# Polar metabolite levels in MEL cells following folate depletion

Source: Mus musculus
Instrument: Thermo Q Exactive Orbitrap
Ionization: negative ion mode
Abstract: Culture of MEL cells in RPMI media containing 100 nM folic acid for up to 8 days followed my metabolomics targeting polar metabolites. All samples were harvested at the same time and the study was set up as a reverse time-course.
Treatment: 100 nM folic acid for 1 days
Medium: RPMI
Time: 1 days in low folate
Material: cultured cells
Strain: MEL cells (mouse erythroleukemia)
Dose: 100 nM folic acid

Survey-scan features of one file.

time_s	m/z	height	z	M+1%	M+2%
247	160.970	3.5e4	-	-	-
247	254.698	2.5e4	-	-	-
248	395.970	5.6e4	-	-	-
248	233.925	4.3e4	-	-	-
248	162.024	3.6e4	-	-	-
248	179.035	3.4e4	-	-	-
248	101.989	2.7e4	-	-	-
248	202.092	2.5e4	-	-	-
250	209.031	4.2e4	-	-	-
251	258.922	1.2e5	-	-	-
251	184.968	9.0e4	-	-	-
251	462.193	5.4e4	-	-	-
251	256.094	5.4e4	-	-	-
251	169.992	3.0e4	-	-	-
251	141.067	2.3e4	-	-	-
253	85.030	4.5e5	-	-	-
253	257.982	2.0e5	1	16	8
253	212.003	3.9e4	-	-	-
253	310.176	3.0e4	-	-	-
253	95.006	2.9e4	-	-	-
253	152.989	2.6e4	-	-	-
253	225.078	2.6e4	-	-	-
253	118.927	2.6e4	-	-	-
253	299.150	2.4e4	-	-	-
253	176.029	2.3e4	-	-	-
254	394.966	3.1e5	-	-	-
254	150.043	6.0e4	-	-	-
254	360.889	3.1e4	-	-	-
256	201.089	2.4e5	-	-	-
256	396.962	3.6e4	-	-	-
256	129.024	3.3e4	-	-	-
256	252.074	3.0e4	-	-	-
256	241.145	3.0e4	-	-	-
256	179.072	2.8e4	-	-	-
256	138.042	2.6e4	-	-	-
256	381.233	2.3e4	-	-	-
257	187.109	7.6e4	-	-	-
257	265.036	4.6e4	-	-	-
257	94.950	4.0e4	-	-	-
257	153.067	3.8e4	-	-	-
257	250.037	3.5e4	-	-	-
257	238.010	3.1e4	-	-	-
257	297.918	2.7e4	-	-	-
259	134.062	1.4e5	-	-	-
259	125.901	4.4e4	-	-	-
259	129.031	3.8e4	-	-	-
259	178.060	2.7e4	-	-	-
260	103.040	1.0e5	-	-	-
260	272.884	5.3e4	-	-	-
260	104.007	3.8e4	-	-	-
260	220.029	3.7e4	-	-	-
261	153.020	3.7e4	-	-	-
261	130.999	2.6e4	-	-	-
261	181.088	2.6e4	-	-	-
261	191.030	2.5e4	-	-	-
261	348.030	2.2e4	-	-	-
263	200.003	4.7e4	-	-	-
263	262.068	3.1e4	-	-	-
263	151.040	2.5e4	-	-	-
263	779.570	2.4e4	-	-	-
264	258.146	3.8e4	-	-	-
264	260.929	3.8e4	-	-	-
264	322.078	3.3e4	-	-	-
264	154.943	2.2e4	-	-	-
266	136.020	1.0e5	-	-	-
266	177.041	5.8e4	-	-	-
266	94.956	3.4e4	-	-	-
267	189.034	2.9e5	-	-	-
267	240.086	1.1e5	-	-	-
267	281.100	8.0e4	-	-	-
267	134.009	5.8e4	-	-	-
267	341.197	3.0e4	-	-	-
267	180.016	2.9e4	-	-	-
267	363.574	2.9e4	-	-	-
267	371.976	2.5e4	-	-	-
269	106.041	3.7e5	-	-	-
269	107.037	3.0e5	-	-	-
269	132.057	2.7e5	-	-	-
269	109.041	2.3e5	-	-	-
269	160.062	2.1e5	-	-	-
269	145.052	1.9e5	-	-	-
269	163.063	1.8e5	-	-	-
269	148.052	1.4e5	-	-	-
269	82.041	7.4e4	-	-	-
269	155.047	7.3e4	-	-	-
269	134.036	7.3e4	-	-	-
269	120.057	7.0e4	-	-	-
269	83.025	6.5e4	-	-	-
269	186.078	5.8e4	-	-	-
269	124.052	5.5e4	-	-	-
269	144.103	5.4e4	-	-	-
269	91.030	4.9e4	-	-	-
269	314.137	4.8e4	-	-	-
269	172.063	4.4e4	-	-	-
269	280.237	3.9e4	-	-	-
269	204.089	3.4e4	-	-	-
269	224.057	3.3e4	-	-	-
269	130.015	3.3e4	-	-	-
269	309.281	3.2e4	-	-	-
269	392.122	3.2e4	-	-	-
269	176.058	3.0e4	-	-	-
269	200.174	3.0e4	-	-	-
269	486.133	2.8e4	-	-	-
269	178.073	2.7e4	-	-	-
269	153.067	2.4e4	-	-	-
270	134.048	2.5e5	-	-	-
270	277.019	8.5e4	-	-	-
270	215.068	3.4e4	-	-	-
270	94.972	3.1e4	-	-	-
270	78.967	3.0e4	-	-	-
270	145.087	2.7e4	-	-	-
270	308.297	2.4e4	-	-	-
272	129.025	4.4e4	-	-	-
272	327.191	3.4e4	-	-	-
272	235.135	3.2e4	-	-	-
272	143.916	3.2e4	-	-	-
272	279.125	3.1e4	-	-	-
272	200.942	3.1e4	-	-	-
272	74.033	3.0e4	-	-	-
272	109.077	2.9e4	-	-	-
272	218.115	2.8e4	-	-	-
272	146.083	2.8e4	-	-	-
272	278.185	2.5e4	-	-	-
272	222.915	2.4e4	-	-	-
273	96.978	4.6e5	-	-	-
273	296.101	1.3e5	-	-	-
273	221.094	4.6e4	-	-	-
273	501.181	4.5e4	-	-	-
273	95.012	3.8e4	-	-	-
275	243.081	4.7e5	1	14	-
275	168.053	1.2e5	-	-	-
275	206.047	7.3e4	-	-	-
275	207.140	3.5e4	-	-	-
275	185.013	2.7e4	-	-	-
276	94.978	9.5e4	-	-	-
276	152.981	8.2e4	-	-	-
276	279.086	7.4e4	-	-	-
276	81.046	3.3e4	-	-	-
276	220.147	3.3e4	-	-	-
276	234.150	3.0e4	-	-	-
276	265.063	2.3e4	-	-	-
278	222.034	6.2e4	-	-	-
278	358.065	5.4e4	-	-	-
278	152.535	5.0e4	-	-	-
278	168.955	3.9e4	-	-	-
278	257.925	3.6e4	-	-	-
278	140.072	2.9e4	-	-	-
278	241.182	2.4e4	-	-	-
279	71.014	4.6e5	-	-	-
279	149.046	1.7e5	-	-	-
279	182.992	8.8e4	-	-	-
279	92.975	7.2e4	-	-	-
279	250.979	5.9e4	-	-	-
279	125.900	4.6e4	-	-	-
279	515.197	4.5e4	-	-	-
279	112.052	4.1e4	-	-	-
279	455.161	3.2e4	-	-	-
279	102.990	2.7e4	-	-	-
280	164.058	5.9e4	-	-	-
280	113.025	4.8e4	-	-	-
280	215.013	4.5e4	-	-	-
280	111.057	3.5e4	-	-	-
280	187.062	2.3e4	-	-	-
282	130.051	4.9e5	-	-	-
282	287.042	2.7e5	1	16	-
282	288.930	2.1e5	-	-	-
282	243.013	1.1e5	-	-	-
282	411.043	8.8e4	-	-	-
282	389.018	7.2e4	-	-	-
282	139.002	4.9e4	-	-	-
282	213.125	4.4e4	-	-	-
282	178.994	3.8e4	-	-	-
282	300.988	3.4e4	-	-	-
282	316.951	3.4e4	-	-	-
282	191.108	3.4e4	-	-	-
282	235.073	3.3e4	-	-	-
282	113.061	2.9e4	-	-	-
282	226.961	2.9e4	-	-	-
282	174.056	2.6e4	-	-	-
283	210.987	1.7e5	-	-	-
283	370.957	3.0e4	-	-	-
283	309.281	3.0e4	-	-	-
285	175.025	3.3e5	1	9	-
285	477.054	5.4e4	-	-	-
285	395.048	4.2e4	-	-	-
285	186.041	4.1e4	-	-	-
285	107.934	2.9e4	-	-	-
285	95.006	2.8e4	-	-	-
285	91.030	2.6e4	-	-	-
286	227.020	3.5e4	-	-	-
286	145.984	3.3e4	-	-	-
286	309.024	2.8e4	-	-	-
288	381.033	9.7e4	-	-	-
288	292.892	6.1e4	-	-	-
288	301.141	4.6e4	-	-	-
288	303.201	3.6e4	-	-	-
288	225.150	3.3e4	-	-	-
288	173.046	2.9e4	-	-	-
288	154.051	2.5e4	-	-	-
288	397.025	2.5e4	-	-	-
